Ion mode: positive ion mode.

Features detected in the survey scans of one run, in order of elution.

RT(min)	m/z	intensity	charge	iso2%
1.94	189.121	4.4e1	-	-
1.94	142.051	2.3e1	-	-
1.95	462.230	6.7e1	-	-
1.96	462.223	8.2e1	-	-
1.96	613.104	3.5e1	-	-
1.97	260.153	6.4e1	-	-
1.97	133.107	4.0e1	-	-
1.97	322.075	2.3e1	-	-
1.99	247.123	4.9e1	-	-
1.99	121.067	2.3e1	-	-
1.99	158.003	1.6e1	-	-
2.00	241.145	7.3e1	-	-
2.00	229.146	5.7e1	-	-
2.00	141.960	4.3e1	-	-
2.00	104.112	1.5e1	-	-
2.01	649.176	2.0e1	-	-
2.01	153.072	1.5e1	-	-
2.04	258.136	6.3e1	-	-
2.04	116.073	6.1e1	-	-
2.04	288.190	3.7e1	-	-
2.05	133.106	7.2e1	1	-
2.05	284.089	6.8e1	-	-
2.09	239.092	2.9e1	-	-
2.09	136.070	1.6e1	-	-
2.10	143.120	2.0e1	-	-
2.12	335.144	4.7e1	-	-
2.13	316.136	4.9e1	-	-
2.13	184.061	3.0e1	-	-
2.16	145.051	1.5e1	-	-
2.16	156.035	1.5e1	-	-
2.17	203.133	4.0e1	-	-
2.17	366.110	1.7e1	-	-
2.18	128.956	3.7e1	-	-
2.20	481.077	3.7e1	-	-
2.21	568.093	5.0e1	-	-
2.22	141.959	5.5e1	-	-
2.22	150.057	1.4e1	-	-
2.22	130.971	4.2e1	-	-
2.24	201.119	1.5e1	-	-
2.25	306.033	2.1e1	-	-
2.26	491.167	5.2e1	-	-
2.26	151.091	1.6e1	-	-
2.26	193.090	1.5e1	-	-
2.27	335.117	7.0e1	-	-
2.27	275.100	1.9e1	-	-
2.27	206.099	1.9e1	-	-
2.27	296.111	7.4e1	-	-
2.27	358.182	2.4e1	-	-
2.27	186.954	1.8e1	-	-
2.28	181.065	2.9e1	-	-
2.28	539.101	1.7e1	-	-
2.30	538.091	6.8e1	-	-
2.32	348.166	2.0e1	-	-
2.33	388.198	8.2e1	-	-
2.34	283.117	7.8e1	-	-
2.34	128.955	3.6e1	-	-
2.36	141.960	4.4e1	-	-
2.36	179.045	3.1e1	-	-
2.37	271.065	6.1e1	-	-
2.37	215.130	4.0e1	-	-
2.38	120.086	1.5e1	-	-
2.40	350.071	6.4e1	-	-
2.41	321.074	5.6e1	-	-
2.41	121.088	1.9e1	-	-
2.42	305.107	6.3e1	-	-
2.42	328.181	3.9e1	-	-
2.42	130.967	3.6e1	-	-
2.42	111.021	2.0e1	-	-
2.46	247.120	8.0e1	-	-
2.47	158.002	2.7e1	-	-
2.47	138.056	1.5e1	-	-
2.49	452.140	6.6e1	-	-
2.49	288.176	2.3e1	-	-
2.50	116.073	3.7e1	-	-
2.52	158.962	7.9e1	-	-
2.53	130.971	4.7e1	-	-
2.55	131.051	7.6e1	-	-
2.55	103.058	3.6e1	-	-
2.55	107.054	1.8e1	-	-
2.57	188.035	5.0e1	-	-
2.57	333.181	2.1e1	-	-
2.58	137.062	4.5e1	-	-
2.58	130.967	3.6e1	-	-
2.59	745.312	4.4e1	-	-
2.60	348.158	2.8e1	-	-
2.60	158.003	3.7e1	-	-
2.60	260.150	1.6e1	-	-
2.61	206.039	3.2e1	-	-
2.61	128.957	3.2e1	-	-
2.62	295.120	3.3e1	-	-
2.63	128.953	4.1e1	-	-
2.64	369.975	4.0e1	-	-
2.65	155.033	3.4e1	-	-
2.66	318.179	5.3e1	-	-
2.67	111.020	1.6e1	-	-
2.70	405.136	2.8e1	-	-
2.73	130.971	4.6e1	-	-
2.73	201.117	3.4e1	-	-
2.74	158.004	3.4e1	-	-
2.74	290.155	3.4e1	-	-
2.74	251.063	2.4e1	-	-
2.74	186.954	2.1e1	-	-
2.75	279.126	8.1e1	-	-
2.76	246.137	6.6e1	-	-
2.76	130.967	4.6e1	-	-
2.76	141.961	4.1e1	-	-
2.76	158.082	2.6e1	-	-
2.77	516.195	3.1e1	-	-
2.77	128.954	3.5e1	-	-
2.78	157.131	2.1e1	-	-
2.78	185.127	2.1e1	-	-
2.78	143.120	1.8e1	-	-
2.82	102.019	1.9e1	-	-
2.82	114.974	1.4e1	-	-
2.84	248.138	7.4e1	-	-
2.84	346.174	3.7e1	-	-
2.84	141.958	3.6e1	-	-
2.85	132.103	4.2e1	-	-
2.86	262.119	5.2e1	-	-
2.87	143.115	1.8e1	-	-
2.88	189.121	3.8e1	-	-
2.88	130.010	1.4e1	-	-
2.89	111.024	1.9e1	-	-
2.93	342.194	6.6e1	-	-
2.93	135.104	5.5e1	-	-
2.93	141.962	3.9e1	-	-
2.93	328.182	2.9e1	-	-
2.96	332.202	3.4e1	-	-
2.96	435.114	1.6e1	-	-
2.98	158.003	3.2e1	-	-
2.98	130.009	1.5e1	-	-
3.02	146.059	1.9e1	-	-
3.03	186.954	2.4e1	-	-
3.04	111.020	2.1e1	-	-
3.05	130.968	4.8e1	-	-
3.05	302.192	4.0e1	-	-
3.05	294.622	2.2e1	-	-
3.08	128.953	3.7e1	-	-
3.09	111.024	1.6e1	-	-
3.10	116.075	2.4e1	-	-
3.11	274.168	4.1e1	-	-
3.12	402.210	2.0e1	-	-
3.15	158.961	7.6e1	-	-
3.15	323.154	1.7e1	-	-
3.17	111.021	2.6e1	-	-
3.20	223.104	4.3e1	-	-
3.20	146.061	3.8e1	-	-
3.20	141.962	3.7e1	-	-
3.22	411.066	4.7e1	-	-
3.22	231.056	3.1e1	-	-
3.22	335.048	2.1e1	-	-
3.23	376.151	3.6e1	-	-
3.23	140.047	3.3e1	-	-
3.23	177.052	1.8e1	-	-
3.25	237.114	6.4e1	-	-
3.25	599.110	6.1e1	-	-
3.26	130.010	1.8e1	-	-
3.26	113.967	6.2e1	-	-
3.30	597.110	1.4e1	-	-
3.31	302.189	2.4e1	-	-
3.33	111.024	2.0e1	-	-
3.33	186.960	1.8e1	-	-
3.34	757.154	4.9e1	-	-
3.34	227.164	3.0e1	-	-
3.35	158.005	3.0e1	-	-
3.35	568.245	2.2e1	-	-
3.37	601.143	1.6e1	-	-
3.37	581.106	7.8e1	1	-
3.37	524.707	1.8e1	-	-
3.38	190.049	3.3e1	-	-
3.39	743.151	4.1e1	-	-
3.42	600.114	3.5e1	-	-
3.42	130.009	1.5e1	-	-
3.45	141.959	3.5e1	-	-
3.45	186.958	2.4e1	-	-
3.48	128.955	4.3e1	-	-
3.48	290.143	1.8e1	-	-
3.48	259.104	3.7e1	-	-
3.49	102.017	1.5e1	-	-
3.50	130.012	1.4e1	-	-
3.51	374.211	5.7e1	-	-
3.52	130.970	4.5e1	-	-
3.52	158.003	3.5e1	-	-
3.53	627.096	4.0e1	-	-
3.54	186.953	2.8e1	-	-
3.54	470.183	2.0e1	-	-
3.54	541.120	1.6e1	-	-
3.54	116.072	1.5e1	-	-
3.55	334.019	7.1e1	-	-
3.55	163.095	5.5e1	-	-
3.56	117.096	5.4e1	-	-
3.56	934.303	1.6e1	-	-
3.57	263.130	2.5e1	-	-
3.59	681.022	3.6e1	-	-
3.60	603.084	6.2e1	-	-
3.60	585.139	5.4e1	-	-
3.60	635.016	4.9e1	-	-
3.60	634.007	4.5e1	-	-
3.60	1184.169	2.5e1	-	-
3.60	601.074	1.4e1	-	-
3.61	583.631	5.7e1	-	-
3.61	1217.099	3.3e1	-	-
3.61	1193.163	2.5e1	-	-
3.61	461.067	2.0e1	-	-
3.63	130.163	3.0e1	-	-
3.63	239.119	2.2e1	-	-
3.65	727.151	7.0e1	-	-
3.65	565.118	2.7e1	-	-
3.66	158.962	7.9e1	-	-
3.67	445.194	3.2e1	-	-
3.67	111.021	2.1e1	-	-
3.68	479.052	5.9e1	-	-
3.69	147.044	4.5e1	-	-
3.69	212.157	3.9e1	-	-
3.70	611.114	5.2e1	-	-
3.70	655.143	2.4e1	-	-
3.70	616.211	5.4e1	-	-
3.72	158.000	2.4e1	-	-
3.73	102.019	1.4e1	-	-
3.74	113.968	5.0e1	-	-
3.74	727.144	3.8e1	-	-
3.74	186.956	2.1e1	-	-
3.75	668.288	1.4e1	2	-
3.75	158.004	2.6e1	-	-
3.77	111.024	1.6e1	-	-
3.79	1794.184	5.4e1	1	-
3.79	675.026	1.7e1	-	-
3.79	1194.183	1.4e1	-	-
3.80	1164.186	5.7e1	-	-
3.80	1183.148	5.6e1	1	99
3.80	1773.245	4.3e1	1	-
3.80	1797.165	4.2e1	-	-
3.80	1763.240	2.5e1	-	-
3.81	1745.297	7.5e1	-	-
3.81	1765.250	2.7e1	-	-
3.81	318.184	2.3e1	-	-
3.81	603.094	6.9e1	-	-
3.81	598.092	2.6e1	-	-
3.81	545.098	2.3e1	-	-
3.81	1177.175	1.8e1	-	-
3.82	607.552	5.9e1	-	-
3.82	608.570	5.7e1	-	-
3.82	681.015	5.0e1	-	-
3.82	636.031	2.1e1	-	-
3.83	986.211	2.4e1	-	-
3.83	259.101	2.0e1	-	-
3.83	102.018	1.9e1	-	-
3.84	141.965	2.9e1	-	-
3.84	629.085	2.5e1	-	-
3.84	186.953	1.9e1	-	-
3.84	987.234	1.6e1	-	-
3.85	635.016	7.4e1	-	-
3.85	680.023	4.6e1	-	-
3.85	619.056	3.4e1	-	-
3.85	130.967	2.8e1	-	-
3.85	609.558	2.2e1	-	-
3.85	263.134	1.6e1	-	-
3.86	1796.174	4.2e1	-	-
3.86	338.528	3.3e1	-	-
3.86	1185.119	3.2e1	-	-
3.86	410.167	3.1e1	-	-
3.86	1200.149	2.1e1	-	-
3.87	1201.097	3.2e1	-	-
3.87	123.117	1.9e1	-	-
3.88	1199.102	6.1e1	-	-
3.88	600.063	5.1e1	-	-
3.88	111.021	1.5e1	-	-
3.89	592.072	4.3e1	-	-
3.91	458.192	6.6e1	-	-
3.92	669.032	2.1e1	-	-
3.92	633.088	7.7e1	-	-
3.92	1243.185	4.4e1	-	-
3.92	610.319	3.1e1	-	-
3.92	773.149	2.4e1	-	-
3.92	1225.180	1.8e1	-	-
3.93	627.100	7.5e1	-	-
3.93	349.125	4.4e1	-	-
3.93	1884.179	3.2e1	1	103
3.93	1244.162	2.9e1	-	-
3.93	645.272	1.4e1	-	-
3.94	447.062	5.9e1	-	-
3.94	625.103	3.8e1	-	-
3.94	544.993	3.1e1	-	-
3.95	668.038	1.7e1	-	-
3.96	788.146	4.8e1	1	-
3.96	436.154	3.0e1	-	-
3.96	461.219	1.6e1	-	-
3.97	158.003	3.1e1	-	-
3.97	622.201	2.2e1	-	-
3.97	758.143	4.2e1	-	-
3.97	186.952	2.4e1	-	-
3.98	113.968	5.5e1	-	-
3.98	580.098	3.1e1	-	-
3.98	642.217	1.6e1	-	-
3.99	158.962	7.6e1	-	-
3.99	128.956	3.0e1	-	-
3.99	141.958	2.8e1	-	-
4.00	128.951	3.3e1	-	-
4.00	360.192	3.0e1	-	-
4.01	130.969	4.0e1	-	-
4.03	263.125	3.0e1	-	-
4.03	697.132	1.4e1	-	-
4.04	667.038	3.2e1	-	-
4.04	310.019	1.9e1	-	-
4.05	1151.174	8.2e1	1	-
4.05	618.024	7.7e1	-	-
4.05	574.186	1.7e1	-	-
4.06	1746.198	7.9e1	-	-
4.06	1748.181	6.4e1	-	-
4.06	1978.359	2.9e1	-	-
4.06	330.531	2.2e1	-	-
4.06	708.007	1.9e1	-	-
4.07	445.072	4.9e1	-	-
4.07	1750.250	3.0e1	-	-
4.08	1068.009	6.1e1	-	-
4.08	435.982	2.8e1	-	-
4.09	1069.014	7.5e1	-	-
4.09	1071.045	2.0e1	-	-
4.10	293.054	4.5e1	-	-
4.11	592.213	4.4e1	-	-
4.12	595.124	7.2e1	-	-
4.12	471.058	3.9e1	-	-
4.12	593.094	3.1e1	-	-
4.14	828.036	2.6e1	-	-
4.14	696.575	1.4e1	-	-
4.15	827.043	6.7e1	-	-
4.15	821.099	3.0e1	-	-
4.16	1901.305	8.0e1	-	-
4.17	1693.278	7.0e1	1	-
4.17	619.027	4.5e1	-	-
4.17	592.565	3.3e1	-	-
4.17	1695.332	3.1e1	-	-
4.17	659.050	1.8e1	-	-
4.18	1183.093	6.1e1	-	-
4.18	1182.108	6.0e1	-	-
4.18	592.074	5.4e1	-	-
4.18	665.035	3.7e1	-	-
4.18	603.069	3.1e1	-	-
4.18	588.092	2.5e1	-	-
4.19	159.102	8.0e1	-	-
4.19	375.104	3.8e1	-	-
4.19	948.297	2.5e1	-	-
4.19	317.110	1.9e1	-	-
4.20	159.098	6.0e1	-	-
4.20	158.964	5.4e1	-	-
4.20	177.110	1.6e1	-	-
4.21	113.967	4.5e1	-	-
4.21	141.961	3.0e1	-	-
4.22	581.116	5.6e1	-	-
4.22	177.054	3.5e1	-	-
4.22	111.023	2.3e1	-	-
4.22	130.013	1.5e1	-	-
4.24	787.139	4.5e1	-	-
4.24	613.109	2.5e1	-	-
4.25	612.126	6.9e1	-	-
4.26	158.001	2.7e1	-	-
4.27	643.095	1.4e1	-	-
4.28	1228.159	1.7e1	-	-
4.28	945.576	1.6e1	-	-
4.29	650.045	6.7e1	-	-
4.29	1211.187	6.4e1	1	-
4.29	594.110	6.3e1	-	-
4.29	1837.191	5.1e1	1	-
4.29	1060.396	5.0e1	-	-
4.29	558.208	1.5e1	-	-
4.30	598.865	5.5e1	-	-
4.30	533.132	3.5e1	-	-
4.30	537.187	3.4e1	-	-
4.30	620.056	1.4e1	-	-
4.30	552.272	6.7e1	-	-
4.30	618.103	3.8e1	-	-
4.30	633.081	3.6e1	-	-
4.33	593.103	8.2e1	-	-
4.33	578.121	1.5e1	-	-
4.34	113.968	5.5e1	-	-
4.34	158.004	3.5e1	-	-
4.35	815.148	7.3e1	1	-
4.35	612.125	5.4e1	-	-
4.35	581.109	4.0e1	-	-
4.35	130.967	4.4e1	-	-
4.35	741.131	2.8e1	-	-
4.35	613.102	1.9e1	-	-
4.36	239.118	7.3e1	-	-
4.36	609.249	3.4e1	-	-
4.37	573.044	3.7e1	-	-
4.38	518.177	7.4e1	-	-
4.38	337.042	5.4e1	-	-
4.38	779.115	5.4e1	-	-
4.38	759.520	2.8e1	-	-
4.39	105.037	6.3e1	-	-
4.39	756.132	6.2e1	-	-
4.39	202.084	5.7e1	-	-
4.39	542.177	3.9e1	-	-
4.40	771.150	5.8e1	-	-
4.41	1465.155	7.3e1	-	-
4.41	1464.148	4.6e1	-	-
4.41	843.060	2.9e1	-	-
4.41	813.588	1.9e1	2	-
4.42	373.223	4.8e1	-	-
4.42	1467.165	2.4e1	-	-
